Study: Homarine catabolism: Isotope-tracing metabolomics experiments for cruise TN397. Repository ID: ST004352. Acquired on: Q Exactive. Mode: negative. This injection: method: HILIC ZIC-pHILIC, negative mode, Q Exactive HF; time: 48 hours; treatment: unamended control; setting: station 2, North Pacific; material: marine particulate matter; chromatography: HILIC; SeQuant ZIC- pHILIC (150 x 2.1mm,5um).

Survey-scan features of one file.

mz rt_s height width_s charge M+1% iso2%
61.1154 476 3.0e5 39 - - -
195.9974 477 2.6e5 16 - - -
277.9222 477 1.3e5 20 - - -
138.0187 477 9.6e4 21 - - -
197.9953 478 2.7e5 19 - - -
61.0361 478 1.7e5 14 - - -
275.9241 479 7.5e4 12 - - -
144.9745 479 6.0e4 8 - - -
102.0549 480 3.4e5 32 - - -
72.9919 480 8.5e4 71 - - -
79.9561 480 7.7e4 9 - - -
96.9106 481 1.1e5 35 - - -
137.0459 481 8.3e4 12 - - -
85.0396 481 8.0e4 12 - - -
78.9306 481 8.0e4 36 - - -
95.9750 481 6.5e4 4 - - -
101.0345 481 5.6e4 23 - - -
152.9949 482 4.2e5 13 - - -
268.0770 482 2.0e5 17 - - -
146.0351 482 8.8e4 39 - - -
384.1527 482 8.2e4 9 - - -
88.0392 483 8.1e4 15 - - -
165.0185 484 5.4e4 8 - - -
117.0739 485 1.1e5 15 - - -
178.8435 486 2.0e5 47 - - -
73.0157 486 8.3e4 12 - - -
138.0220 487 1.1e5 24 - - -
94.0286 487 1.0e5 46 - - -
108.0386 489 6.8e4 9 - - -
246.0554 489 5.7e4 7 - - -
116.0343 489 5.5e4 23 - - -
222.7644 489 5.0e4 12 - - -
301.6833 490 1.2e5 34 - - -
78.8807 490 1.0e5 10 - - -
305.6795 490 8.4e4 10 - - -
216.0888 490 5.0e4 5 - - -
266.0896 491 5.1e5 12 - - -
135.0302 491 2.4e5 18 - - -
346.9997 491 1.0e5 7 - - -
348.9978 491 7.8e4 12 - - -
79.9561 491 7.6e4 13 - - -
226.9149 491 5.2e4 23 - - -
152.0457 492 1.1e5 18 - - -
161.0825 492 8.2e4 39 - - -
203.0933 492 5.4e4 9 - - -
91.0209 492 2.7e5 126 - - -
174.9060 492 1.0e5 9 - - -
180.8263 492 5.8e4 8 - - -
117.0186 492 5.7e4 56 - - -
141.0005 493 7.5e4 62 - - -
61.0175 494 5.3e5 9 - - -
252.8841 494 4.5e5 27 - - -
80.8772 494 1.1e5 10 - - -
78.9541 494 6.5e4 10 - - -
94.9306 494 5.9e4 9 - - -
255.8817 494 5.1e4 20 - - -
61.0361 495 1.1e5 31 - - -
140.0456 495 9.3e4 35 - - -
127.0502 495 8.0e4 29 - - -
157.0113 495 6.6e4 55 - - -
211.9118 495 6.1e4 7 - - -
248.7661 495 6.0e4 15 - - -
129.0547 495 5.1e4 8 - - -
96.9590 496 2.5e5 4 - - -
259.1301 496 8.2e4 25 - - -
117.0910 496 7.9e4 15 - - -
82.9598 496 7.7e4 30 - - -
95.9750 496 7.4e4 28 - - -
95.0239 497 2.9e5 34 - - -
76.9868 497 2.0e5 4 - - -
182.8243 497 9.5e4 17 - - -
190.0728 497 7.6e4 24 - - -
95.0603 497 6.3e4 9 - - -
249.1778 497 5.8e4 9 - - -
95.0277 497 5.6e4 7 - - -
111.0553 498 3.3e5 24 - - -
202.0730 498 8.9e4 29 - - -
116.9275 498 8.1e4 50 - - -
174.0777 498 6.2e4 51 - - -
96.9763 499 4.3e5 99 - - -
412.1484 499 5.3e4 10 - - -
105.0182 500 9.6e4 13 - - -
112.0393 500 6.2e4 19 - - -
471.9434 500 5.1e4 14 - - -
254.8820 501 4.8e5 26 - - -
290.0071 501 7.4e4 12 - - -
107.0358 502 4.5e5 5 - - -
253.8835 502 5.4e4 13 - - -
232.9499 503 8.6e4 21 - - -
160.0620 503 7.4e4 11 - - -
225.0888 503 6.9e4 27 - - -
135.9700 503 6.8e4 36 - - -
164.0821 503 5.9e4 21 - - -
148.0620 503 5.3e4 20 - - -
90.9702 504 1.2e5 35 - - -
230.9520 504 6.6e4 36 - - -
74.9926 505 1.9e5 57 - - -
135.0554 508 7.8e4 24 - - -
248.7665 510 5.0e4 7 - - -
256.8790 510 5.0e4 11 - - -
122.0349 511 3.0e5 15 - - -
93.0082 511 2.4e5 17 - - -
136.0394 511 1.9e5 11 - - -
84.0191 511 1.6e5 9 - - -
165.0774 511 9.9e4 29 - - -
138.0300 511 9.5e4 9 - - -
184.0621 511 6.9e4 62 - - -
92.0324 511 6.5e4 30 - - -
79.0289 511 6.0e4 15 - - -
94.0035 511 5.6e4 19 - - -
210.0781 511 5.2e4 12 - - -
109.0508 511 5.1e4 6 - - -
82.0399 512 6.4e5 17 - - -
121.0509 512 4.2e5 17 - - -
134.0350 512 3.3e5 44 - - -
131.0353 512 3.2e5 17 - - -
108.0192 512 2.6e5 9 - - -
107.0239 512 2.3e5 19 - - -
135.0667 512 1.2e5 10 - - -
160.0508 512 1.0e5 24 - - -
198.0780 512 9.2e4 9 - - -
123.0189 512 7.5e4 48 - - -
139.0504 512 6.5e4 23 - - -
110.0236 512 5.2e4 46 - - -
94.0399 513 5.7e4 30 - - -
61.0015 514 2.7e5 17 - - -
185.0825 514 5.7e4 20 - - -
228.0886 514 5.0e4 16 - - -
114.0186 515 9.5e4 44 - - -
136.9904 515 9.1e4 14 - - -
164.0457 515 7.7e4 22 - - -
146.0450 515 7.5e4 22 - - -
216.0888 515 6.0e4 29 - - -
188.0573 515 5.1e4 40 - - -
176.9040 516 9.2e4 41 - - -
61.0046 516 5.3e4 6 - - -
115.0754 519 2.0e5 34 - - -
213.0736 520 6.9e4 7 - - -
61.0367 520 5.8e4 36 - - -
132.8668 521 8.2e4 51 - - -
76.0028 521 7.8e4 7 - - -
137.0458 521 6.1e4 13 - - -
73.0157 521 5.9e4 29 - - -
151.0616 521 5.8e4 28 - - -
61.0174 522 3.9e5 8 - - -
61.0270 522 8.2e4 14 - - -
302.0068 523 1.2e5 13 - - -
170.9961 523 1.0e5 37 - - -
214.0809 523 7.3e4 25 - - -
300.0090 525 1.1e5 13 - - -
80.9640 526 5.8e5 21 - - -
180.0520 526 4.2e5 12 1 9 -
242.0781 526 2.0e5 12 - - -
278.0550 526 1.4e5 12 - - -
167.8359 526 7.0e4 26 - - -
179.0565 526 5.8e4 35 - - -
216.0289 526 5.1e4 13 - - -
256.0594 527 4.4e5 18 1 10 31
326.0069 527 1.3e5 15 - - -
324.0092 527 1.3e5 12 - - -
248.7661 527 6.3e4 9 - - -
171.8307 527 5.3e4 28 - - -
167.0124 527 2.9e5 50 - - -
201.1128 527 7.6e4 9 - - -
178.0364 528 7.3e4 15 - - -
135.8937 528 5.9e4 17 - - -
122.0349 529 2.7e5 23 - - -
99.0188 529 1.5e5 27 - - -
138.0663 529 1.3e5 14 - - -
111.0553 529 1.3e5 17 - - -
160.0619 529 6.4e4 6 - - -
84.0191 530 1.1e5 17 - - -
76.0028 530 5.6e4 13 - - -
188.0927 531 5.9e4 64 - - -
130.9563 532 3.8e5 30 - - -
160.0971 532 1.1e5 12 - - -
150.0551 532 8.3e4 22 - - -
157.9073 532 7.0e4 12 - - -
76.9688 533 5.0e5 45 - - -
158.0463 533 9.1e4 7 - - -
133.0590 533 8.9e4 13 - - -
190.0728 533 8.2e4 11 - - -
169.8333 533 7.9e4 24 - - -
123.0665 533 6.0e4 42 - - -
225.0889 533 5.4e4 9 - - -
84.0272 533 5.2e4 12 - - -
200.0932 534 8.1e4 10 - - -
61.0045 534 6.0e4 15 - - -
134.8936 536 3.9e5 88 - - -
92.9268 536 3.6e5 20 - - -
132.9533 536 1.6e5 34 - - -
259.9361 536 8.3e4 25 - - -
196.0740 536 7.9e4 11 - - -
328.1688 536 5.2e4 31 - - -
257.9391 537 2.6e5 69 - - -
173.0460 538 8.8e4 12 - - -
280.0595 538 8.0e4 20 - - -
136.8906 539 1.4e5 67 - - -
96.9203 539 5.7e4 16 - - -
133.0145 540 9.9e4 10 - - -
175.0609 542 2.0e5 22 - - -
270.1117 542 1.5e5 14 - - -
188.0152 542 6.4e4 11 - - -
61.0273 542 5.8e4 11 - - -
216.0887 542 5.7e4 16 - - -
155.0106 542 5.6e4 9 - - -
243.0622 542 5.6e4 14 - - -
187.0021 542 5.5e4 26 - - -
135.9441 543 5.3e5 21 1 5 -
154.0171 543 4.6e5 35 - - -
210.9313 543 3.1e5 40 - - -
186.0181 543 2.1e5 11 - - -
423.1511 543 6.3e4 9 - - -
182.0583 543 6.2e4 12 - - -
312.9086 543 6.1e4 31 - - -
272.1086 543 5.4e4 9 - - -
247.0607 544 6.0e4 23 - - -
256.0940 546 1.2e5 12 - - -
185.0214 546 1.1e5 13 - - -
211.0377 546 5.6e4 14 - - -
330.9191 547 7.9e4 34 - - -
134.8642 548 6.1e4 43 - - -
258.0984 548 2.0e5 10 - - -
209.9337 548 9.1e4 32 - - -
253.0929 548 5.4e4 14 - - -
61.0174 549 3.1e5 5 - - -
196.0645 549 1.8e5 89 - - -
258.1824 549 6.1e4 33 - - -
142.0400 549 5.2e4 10 - - -
135.0553 549 5.0e4 19 - - -
194.0584 550 6.1e4 13 - - -
143.0452 550 5.8e4 23 - - -
289.0697 551 4.0e5 12 1 10 33
128.8911 552 3.8e5 17 - - -
190.0729 552 5.7e4 30 - - -
132.0557 554 6.5e5 35 - - -
91.0290 554 5.6e5 30 - - -
92.0242 554 5.6e5 40 - - -
122.0348 554 2.7e5 6 - - -
148.0619 554 5.4e4 11 - - -
137.0458 554 5.3e4 18 - - -
61.0166 555 5.4e5 5 - - -
80.9640 555 4.1e5 8 - - -
160.0620 555 5.5e4 17 - - -
94.9239 556 3.9e5 39 - - -
110.9249 556 1.1e5 23 - - -
412.1477 557 9.8e4 14 - - -
78.9177 558 5.5e5 34 - - -
130.8882 558 4.8e5 28 - - -
128.8911 558 4.4e5 6 - - -
155.9103 558 8.9e4 33 - - -
123.0553 559 1.1e5 21 - - -
90.0086 559 1.4e5 16 - - -
216.0987 560 1.2e5 18 - - -
162.0766 560 8.7e4 19 - - -
175.0717 561 1.7e5 24 - - -
96.9209 561 8.3e4 21 - - -
99.0188 563 1.1e5 14 - - -
80.9640 564 3.7e5 37 - - -
135.9441 565 6.1e5 67 - - -
145.0609 565 8.5e4 20 - - -
182.0929 565 7.3e4 11 - - -
248.0535 566 2.5e5 119 - - -
61.0359 567 6.0e4 12 - - -
80.9156 570 5.1e5 36 - - -
94.9239 570 3.8e5 47 - - -
259.1301 570 1.3e5 34 - - -
114.0549 573 3.9e5 6 - - -
156.0044 573 1.2e5 59 - - -
232.9244 573 1.1e5 31 - - -
122.0349 573 2.0e5 35 - - -
152.9949 574 5.4e5 11 - - -
61.0012 574 1.6e5 11 - - -
91.0290 575 3.9e5 36 1 7 -
99.0188 575 9.8e4 15 - - -
114.0549 576 4.7e5 7 - - -
286.9119 576 1.6e5 42 - - -
156.9969 577 1.7e5 57 - - -
288.9090 578 7.5e4 22 - - -
92.9269 580 5.8e5 65 - - -
318.0612 581 2.8e5 13 - - -
282.0844 582 2.5e5 14 1 14 -
320.0581 582 1.1e5 13 - - -
205.0826 582 9.4e4 16 - - -
132.0557 583 5.0e5 48 - - -
97.9719 583 1.7e5 53 - - -
180.0659 583 1.6e5 42 - - -
480.9091 585 6.5e4 23 - - -
280.0595 586 1.2e5 12 - - -
99.0187 586 1.0e5 8 - - -
150.0552 586 1.0e5 14 - - -
187.0970 587 7.4e4 15 - - -
245.1142 587 6.7e4 19 - - -
96.9590 588 6.8e4 26 - - -
124.0505 589 1.6e5 9 - - -
61.0009 589 1.6e5 3 - - -
92.0242 590 4.5e5 13 1 6 -
76.9868 590 1.0e5 10 - - -
89.9685 592 2.9e5 19 - - -
96.9209 592 6.6e4 53 - - -
61.0166 593 2.4e5 12 - - -
106.9216 593 9.2e4 21 - - -
450.1400 594 3.0e5 14 1 19 -
124.0505 596 1.3e5 7 - - -
168.0328 596 5.8e4 12 - - -
414.1633 597 1.6e5 15 1 19 -
452.1370 597 1.0e5 13 - - -
99.0187 597 7.6e4 6 - - -
105.0182 597 1.4e5 13 - - -
74.9390 598 3.8e5 25 - - -
87.9714 599 5.2e5 25 - - -
143.0452 599 1.3e5 11 - - -
202.0828 599 5.3e4 16 - - -
149.0447 600 9.7e4 14 - - -
100.9699 600 5.5e4 23 - - -
92.0242 601 3.1e5 6 - - -
290.0730 602 1.0e5 12 1 30 39
61.0011 602 1.0e5 7 - - -
155.0106 603 1.1e5 10 - - -
291.0668 604 3.9e5 12 1 10 -
202.0403 604 1.4e5 13 - - -
141.0659 604 5.2e4 11 - - -
92.0242 605 3.6e5 5 - - -
166.0633 605 2.2e5 10 - - -
204.0373 605 1.1e5 13 - - -
253.0929 605 1.0e5 10 - - -
99.0187 605 8.7e4 9 - - -
61.0174 606 1.7e5 7 - - -
164.0379 606 1.0e5 13 - - -
167.0124 607 6.0e5 26 - - -
168.0603 607 7.1e4 12 - - -
498.9906 608 5.0e4 36 - - -
187.0607 609 1.5e5 13 - - -
250.0488 609 7.0e4 76 - - -
277.0863 611 5.2e4 16 - - -
91.0290 613 2.7e5 6 - - -
99.0187 613 9.6e4 14 - - -
92.9268 615 5.3e5 11 - - -
94.9239 617 3.7e5 12 - - -
273.1207 617 7.5e4 18 - - -
91.0290 618 2.8e5 4 - - -
327.1200 619 3.8e5 11 - - -
76.9868 619 1.2e5 6 - - -
155.0204 619 8.2e4 14 - - -
92.9268 620 4.7e5 6 - - -
499.6570 620 5.2e4 13 - - -
232.0936 621 5.9e4 21 - - -
91.0290 622 3.0e5 7 - - -
328.1236 622 5.6e4 10 - - -
245.1142 624 1.1e5 20 - - -
99.0187 627 8.8e4 12 - - -
92.0242 628 4.6e5 25 - - -
465.9848 628 5.0e4 17 - - -
167.0202 629 1.6e5 13 - - -
225.0166 629 5.0e4 11 - - -
149.0447 629 1.2e5 12 - - -
152.9949 629 6.5e4 11 - - -
180.0442 629 5.4e4 6 - - -
127.0502 630 2.9e5 11 1 8 -
80.0242 630 1.2e5 29 - - -
696.0001 630 6.2e4 12 - - -
191.0559 630 5.9e4 12 - - -
694.6671 630 5.6e4 31 - - -
307.1036 630 5.2e4 24 - - -
61.0166 631 1.5e5 6 - - -
306.0882 631 7.6e4 10 - - -
191.0667 631 6.4e4 14 - - -
148.8628 631 5.5e4 26 - - -
381.4877 631 5.4e4 16 - - -
84.0192 632 8.9e4 21 - - -
99.0187 632 7.8e4 16 - - -
338.9660 632 5.4e4 10 - - -
160.0606 633 2.0e5 10 - - -
270.1116 633 1.5e5 11 - - -
260.0777 633 6.2e4 9 - - -
340.9632 633 5.3e4 10 - - -
570.9931 633 5.0e4 17 - - -
123.9482 634 2.4e5 37 - - -
355.9845 634 1.5e5 20 - - -
91.9655 634 1.3e5 39 - - -
437.4866 634 1.0e5 8 - - -
595.4973 634 6.3e4 12 - - -
836.6737 634 5.5e4 18 - - -
354.9860 635 1.7e5 34 - - -
203.0557 635 1.7e5 12 - - -
328.4843 635 1.6e5 22 - - -
144.8687 635 1.5e5 50 - - -
411.9833 635 1.0e5 17 - - -
515.9925 635 8.4e4 26 - - -
435.4894 635 7.8e4 20 - - -
382.4862 635 6.8e4 37 - - -
542.4946 635 6.0e4 16 - - -
836.0097 635 5.9e4 14 - - -
491.4887 635 5.6e4 15 - - -
308.0853 635 5.5e4 11 - - -
516.9913 635 5.2e4 24 3 62 -
434.4909 635 5.2e4 17 - - -
110.9249 636 3.3e5 60 - - -
345.1305 636 3.3e5 10 1 19 -
125.9453 636 2.9e5 39 - - -
